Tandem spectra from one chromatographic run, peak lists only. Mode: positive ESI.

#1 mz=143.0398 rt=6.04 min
56.9427:4 72.9373:8 84.9599:100 90.9476:5 102.9705:22 113.9640:12 116.9723:5 120.0238:19 120.9812:11 131.9744:11

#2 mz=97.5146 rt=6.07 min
55.9348:3 56.9652:19 72.9373:14 77.9987:6 84.0032:3 86.0066:18 87.0042:100 90.9479:8 96.0095:22

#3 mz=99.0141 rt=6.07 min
56.9652:79 72.9373:15 77.9990:3 79.0181:16 87.0042:100 88.0044:11 88.0233:29 90.9478:7 96.0095:36 97.0097:23

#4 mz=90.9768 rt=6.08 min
56.9653:100 79.0181:9 88.0234:12

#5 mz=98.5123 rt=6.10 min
56.9652:14 72.9373:12 77.9987:5 79.0177:2 87.0042:100 88.0043:2 88.0232:3 90.9479:8 96.0095:21 97.0096:3

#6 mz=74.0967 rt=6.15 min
50.4709:3 51.7337:3 55.0548:5 56.0500:12 56.9654:3 57.0452:5 59.5216:15 68.5269:5 71.0295:6 74.0967:100

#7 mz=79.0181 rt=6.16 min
56.9653:100 58.5050:4 67.5102:29 76.5154:43

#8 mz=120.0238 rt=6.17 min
55.0548:2 58.0653:3 60.9868:3 68.9523:2 78.9973:12 84.9599:18 97.0079:82 102.9704:3 103.0542:8 120.0239:100

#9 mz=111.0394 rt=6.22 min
56.9653:21 77.9989:4 79.0182:16 87.0043:100 88.0044:16 88.0235:18 89.0023:5 96.0096:21 97.0098:35 98.0075:5

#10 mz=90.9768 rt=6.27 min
56.9652:100 79.0181:10 88.0234:12

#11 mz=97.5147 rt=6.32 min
55.9349:3 56.9652:22 72.9373:13 74.9977:4 77.9987:5 86.0066:16 87.0042:100 90.9481:8 96.0095:24

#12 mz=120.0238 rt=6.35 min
56.9652:3 60.9869:4 78.9971:5 80.9625:2 84.9600:6 97.0078:78 103.0542:5 108.9511:2 118.1387:2 120.0238:100

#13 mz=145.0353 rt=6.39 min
59.0609:7 84.9599:58 85.0649:5 85.9633:4 97.0077:6 102.9702:10 120.9810:6 121.9665:15 122.0194:100

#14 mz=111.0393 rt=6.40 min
56.9652:23 77.9990:5 79.0180:18 87.0042:100 88.0043:25 88.0233:22 96.0095:23 97.0096:33 98.0071:7 106.0149:4

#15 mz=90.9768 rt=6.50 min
56.9652:100 74.9756:2 79.0181:9 88.0234:12

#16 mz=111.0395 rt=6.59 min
56.9653:21 77.9988:5 79.0182:16 87.0044:100 88.0045:25 88.0235:18 96.0096:24 97.0099:32 98.0075:7 106.0151:5

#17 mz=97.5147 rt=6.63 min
56.9652:21 72.9373:12 74.9980:5 77.9988:4 84.0031:3 86.0065:17 87.0042:100 90.9478:9 95.0117:3 96.0095:22

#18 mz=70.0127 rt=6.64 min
56.9652:100 58.5049:3 67.5101:32

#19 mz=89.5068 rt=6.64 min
56.9652:100 60.9581:3 72.9372:9 79.0179:7 87.0042:48

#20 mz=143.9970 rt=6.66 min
56.9652:3 59.0608:7 84.9599:100 85.0400:3 97.0078:4 102.9704:22 120.0238:12 120.9811:9 121.9664:7 122.0195:35

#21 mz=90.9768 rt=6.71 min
56.9652:100 79.0180:9 88.0233:11

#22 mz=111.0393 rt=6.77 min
56.9652:20 70.0652:4 79.0180:14 87.0042:100 88.0043:27 88.0232:19 89.0022:5 96.0095:19 97.0097:39 98.0075:8

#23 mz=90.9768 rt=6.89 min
56.9653:100 79.0181:12 88.0234:13

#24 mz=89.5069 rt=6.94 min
56.9652:100 60.9582:2 72.9373:12 77.9988:3 79.0181:10 87.0042:43

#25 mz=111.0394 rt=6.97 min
56.9653:21 77.9989:4 79.0181:16 87.0043:100 88.0044:25 88.0234:19 96.0096:21 97.0098:34 98.0075:6 106.0153:5

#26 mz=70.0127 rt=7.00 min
56.9652:100 67.5102:29

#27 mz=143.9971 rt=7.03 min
56.9653:5 59.0608:7 84.9599:100 85.0398:3 97.0079:6 102.9705:23 120.0239:13 120.9811:11 121.9662:8 122.0195:49

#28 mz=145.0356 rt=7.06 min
56.9656:3 59.0609:5 84.9600:35 97.0080:7 99.0806:5 102.9704:9 120.9811:5 121.9665:14 122.0196:100

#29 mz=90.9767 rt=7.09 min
56.9652:100 79.0180:9 88.0233:11

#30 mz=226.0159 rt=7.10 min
88.9683:9 90.9768:100 113.9638:11 130.9789:20 148.9898:29 156.9945:19 172.0054:45 175.0060:26 178.0603:5 203.0001:5

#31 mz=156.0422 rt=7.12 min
53.9396:5 72.9375:16 74.0966:13 90.9480:16 113.9640:22 115.9643:9 130.0633:17 131.9746:30 144.9665:6 156.0424:100

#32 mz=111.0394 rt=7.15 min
56.9652:18 77.0128:4 79.0180:13 87.0042:100 88.0044:23 88.0233:18 89.0021:5 96.0094:20 97.0097:35 98.0075:5

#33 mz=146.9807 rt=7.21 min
64.9276:18 86.0966:14 97.0078:3 105.9540:3 122.9698:3 123.9647:100 124.0150:8 146.9810:4

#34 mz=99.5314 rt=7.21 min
56.9652:100 72.9374:10 77.0130:5 79.0181:17 87.0042:71 88.0043:13 88.0233:39 90.9479:5 96.0096:20 97.0098:30

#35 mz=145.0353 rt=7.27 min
62.9294:18 84.9599:11 97.0076:3 102.9703:3 103.9558:3 121.9663:100 122.0193:35

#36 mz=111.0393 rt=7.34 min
56.9652:18 72.9373:5 77.9987:6 79.0180:13 87.0042:100 88.0044:27 88.0233:20 96.0094:27 97.0097:31 98.0073:6

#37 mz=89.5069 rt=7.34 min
56.9652:100 72.0811:3 72.9373:10 79.0181:7 87.0042:36

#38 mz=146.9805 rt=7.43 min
64.9275:17 105.9543:2 123.9646:100 124.0151:13 146.9810:6

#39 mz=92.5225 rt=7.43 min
56.9651:9 60.9581:100 81.0145:5 90.0200:7

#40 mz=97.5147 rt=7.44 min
55.9348:3 56.0499:6 56.9652:30 72.9371:11 77.9984:4 86.0066:18 87.0042:100 90.9477:9 95.0118:3 96.0095:22

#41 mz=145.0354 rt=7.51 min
62.9293:18 84.9599:23 97.0079:6 102.9704:5 103.9557:3 121.9663:100 122.0194:71

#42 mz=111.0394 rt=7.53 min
56.9653:20 72.9373:4 79.0181:11 87.0043:100 88.0044:21 88.0233:18 96.0096:24 97.0098:35 98.0075:5 106.0151:4

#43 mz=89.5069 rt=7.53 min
56.9653:100 72.0810:3 72.9373:8 79.0181:10 87.0043:39

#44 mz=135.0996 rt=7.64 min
58.9947:9 119.0690:11 135.0983:100

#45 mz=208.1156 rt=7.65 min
119.0714:3 134.0933:3 147.0662:58 147.0991:10 148.0705:6 162.1103:8 173.0785:2 191.0892:100 192.0934:15

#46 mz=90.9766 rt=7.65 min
56.9651:100 79.0178:8 88.0232:9

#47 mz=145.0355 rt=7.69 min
62.9294:16 72.0809:6 84.9599:30 97.0077:6 98.0965:4 102.9702:7 103.9557:2 121.9664:100 122.0194:86

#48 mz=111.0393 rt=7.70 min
56.9653:18 72.9373:4 79.0180:10 87.0042:100 88.0043:17 88.0233:17 96.0095:31 97.0097:39 98.0074:7 106.0150:5

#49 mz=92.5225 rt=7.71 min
56.9651:8 58.0086:5 58.9612:8 60.9581:100 81.0146:8

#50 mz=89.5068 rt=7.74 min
56.9652:100 72.9371:9 79.0181:7 87.0042:37

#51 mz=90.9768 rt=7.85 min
56.9652:100 79.0180:7 88.0233:12

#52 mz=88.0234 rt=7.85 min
53.0388:2 56.9652:100 58.9953:3 60.0447:3 70.0654:55 72.9372:8 74.9755:2 79.0181:3 86.0063:3 88.0232:10

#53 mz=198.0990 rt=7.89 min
110.0716:5 112.0781:5 138.0665:100 139.0702:6 140.0732:98 141.0770:4

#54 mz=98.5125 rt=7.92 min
56.9651:22 57.0451:33 58.0292:2 72.9372:12 79.0181:4 86.0064:2 87.0042:100 88.0232:2 90.9479:7 96.0095:34

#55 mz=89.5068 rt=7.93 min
56.9652:100 72.9372:9 74.9757:4 79.0182:8 87.0042:39

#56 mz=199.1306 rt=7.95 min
55.9348:4 114.9719:7 128.9510:17 135.9456:6 140.0731:3 146.9615:16 153.9560:9 158.9611:5 176.9724:3 199.1305:100

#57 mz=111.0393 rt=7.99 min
56.9652:16 79.0181:10 87.0042:100 88.0043:21 88.0232:19 89.0022:4 96.0094:26 97.0096:35 98.0073:5 106.0148:5

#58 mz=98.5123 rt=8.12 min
56.9652:21 57.0451:37 72.9372:10 77.9988:2 87.0042:100 90.9478:8 96.0094:29 97.0097:5

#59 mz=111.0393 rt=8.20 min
56.9652:20 72.9372:5 79.0181:9 87.0043:100 88.0044:25 88.0234:17 89.0020:6 96.0095:26 97.0098:35 98.0073:8

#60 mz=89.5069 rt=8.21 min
56.9653:100 72.9375:6 79.0182:5 87.0043:31

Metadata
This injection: method: positive mode, data-dependent MS2, Q Exactive; run type: pooled QC
Title: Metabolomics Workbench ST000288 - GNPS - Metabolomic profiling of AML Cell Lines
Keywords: Metabolomics Workbench, ST000288, In vitro study
